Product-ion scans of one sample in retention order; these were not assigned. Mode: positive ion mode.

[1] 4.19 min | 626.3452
over 25% at m/z 623.0352.
up to 25% at m/z 541.0101 559.0233 622.0336 624.0353.

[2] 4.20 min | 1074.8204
over 25% at m/z 173.0921 203.0852 233.1501 304.1889 708.0546 797.9380 798.4391 860.1274 860.4604 860.7949.

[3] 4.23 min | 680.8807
over 25% at m/z 229.1554.
up to 25% at m/z 70.0670 110.0719 183.1508 189.0874 217.0830 230.1592 251.1514 316.1515 672.3222.

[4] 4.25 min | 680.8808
over 25% at m/z 229.1555.
up to 25% at m/z 110.0722 171.0773 183.1508 189.0873 217.0824 230.1597 251.1503 316.1514 494.2400.

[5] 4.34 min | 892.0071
over 25% at m/z 136.0761 181.0977 292.1303 342.2403 421.1730 681.4224 892.0067.
up to 25% at m/z 169.1341 197.1291 681.9227.

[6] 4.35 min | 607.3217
over 25% at m/z 136.0761 181.0984.
up to 25% at m/z 119.0496 120.0802 137.0809 147.0438 182.1003 202.0893 292.1278 507.2644.

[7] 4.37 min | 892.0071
over 25% at m/z 136.0760 169.1339 181.0971 292.1304 342.2396 421.1731 681.4253 892.0051.
up to 25% at m/z 197.1286 681.9243.

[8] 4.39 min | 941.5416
over 25% at m/z 136.0761 292.1303 421.1739 941.5426.
up to 25% at m/z 181.0978 441.3092 730.3813 730.9566 825.9584 826.4594.

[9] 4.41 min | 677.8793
over 25% at m/z 150.0587 171.1503 199.1085 199.1440 227.1032 342.1841 455.2654 475.2235 583.3265 584.3258.

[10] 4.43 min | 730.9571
over 25% at m/z 169.1340 197.1293 559.3351 615.8740 730.9551.
up to 25% at m/z 231.1708 510.8057 559.8329 616.3762 672.4153.

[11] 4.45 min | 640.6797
over 25% at m/z 136.0763.
up to 25% at m/z 137.0795 147.0461 169.1335 181.0981 197.1269 230.1145 258.1086 292.1295 554.2482.

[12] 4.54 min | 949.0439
over 25% at m/z 197.1290 279.1350 307.1301 436.1733 441.3095 730.9552 731.4568 949.0412.
up to 25% at m/z 231.1719 745.3812.

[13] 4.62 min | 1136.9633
over 25% at m/z 601.3370 602.3406.
up to 25% at m/z 147.0769 260.1601 342.1838 455.2684 638.3499 700.4075 1032.6169 1033.6161.

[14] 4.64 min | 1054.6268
over 25% at m/z 227.1761 292.1302 421.1742 441.3095 647.3432 1054.6270.
up to 25% at m/z 136.0760 199.1816 518.3011 648.3464.

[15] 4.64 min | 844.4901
over 25% at m/z 183.1496 187.1448 211.1450 215.1400 342.2408.
up to 25% at m/z 188.1478 245.1863 343.2427 431.2159 844.4895.

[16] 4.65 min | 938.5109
over 25% at m/z 205.0979 292.1309 402.1797 420.1896 452.2895 615.3309 671.8760 743.4113 922.4685 938.5143.

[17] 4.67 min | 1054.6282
over 25% at m/z 136.0760 199.1814 227.1759 292.1305 421.1738 441.3089 518.3001 647.3425 1054.6252.
up to 25% at m/z 648.3456.

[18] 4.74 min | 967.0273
over 25% at m/z 197.1293 227.1032 235.1456 245.1297 326.1726 455.2676 475.2253 583.3262 584.3328 638.3539.

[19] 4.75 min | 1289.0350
over 25% at m/z 227.1038 326.1726 475.2250 583.3275 1057.5472.
up to 25% at m/z 455.2676 476.2279 584.3307 1032.6162 1058.5491.

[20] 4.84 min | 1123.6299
over 25% at m/z 601.3378 602.3374.
up to 25% at m/z 260.1648 261.1602 340.1631 342.1834 455.2646 603.3452 638.3526 1032.6169.

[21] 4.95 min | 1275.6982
over 25% at m/z 227.1028 326.1723 475.2242 583.3279 638.3527 1057.5464.
up to 25% at m/z 476.2283 584.3286 1032.6136 1058.5491.

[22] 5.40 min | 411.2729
over 25% at m/z 411.2737.
up to 25% at m/z 409.2592.

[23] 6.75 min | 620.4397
over 25% at m/z 477.9914 540.0082 558.0181.
up to 25% at m/z 331.9559 393.9723 413.9792 415.9736 455.9888 475.9938 541.0106.

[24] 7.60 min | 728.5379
over 25% at m/z 374.2593 377.2674.
up to 25% at m/z 197.1193 206.1247 243.1446 337.2066 374.7617 378.2721.

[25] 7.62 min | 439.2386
over 25% at m/z 337.2056.
up to 25% at m/z 319.1929 320.2002 338.2087 355.2169.

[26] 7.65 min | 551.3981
over 25% at m/z 197.1203 206.1251 337.2061 374.2594 374.7616.
up to 25% at m/z 149.0119 243.1442 319.1946 338.2085 375.2610.

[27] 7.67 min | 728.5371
over 25% at m/z 374.2591 374.7608 377.2676.
up to 25% at m/z 197.1203 206.1249 243.1435 337.2057 375.2622 378.2714.

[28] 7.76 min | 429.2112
over 25% at m/z 151.0763.
up to 25% at m/z 152.0807 311.2961 312.3013 337.2055 338.2067.

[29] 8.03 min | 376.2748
over 25% at m/z 112.0283 131.0011 149.0136 223.0485 339.2215 340.2242 357.2330.
up to 25% at m/z 121.0325 167.0219 321.2099.

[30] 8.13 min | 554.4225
over 25% at m/z 244.1518 339.2203 376.2755 376.7761.
up to 25% at m/z 149.0115 207.1323 223.0506 340.2276 357.2325 377.2785.

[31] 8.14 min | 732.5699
over 25% at m/z 379.2840.
up to 25% at m/z 376.2740 376.7782 377.2763 380.2870.

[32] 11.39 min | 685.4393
over 25% at m/z 685.4365.
up to 25% at m/z 365.1088.

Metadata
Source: Mus musculus
Instrument: impact
Method: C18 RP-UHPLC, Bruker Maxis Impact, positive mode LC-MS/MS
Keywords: GNPS, Metabolomics, mus musculus
Repository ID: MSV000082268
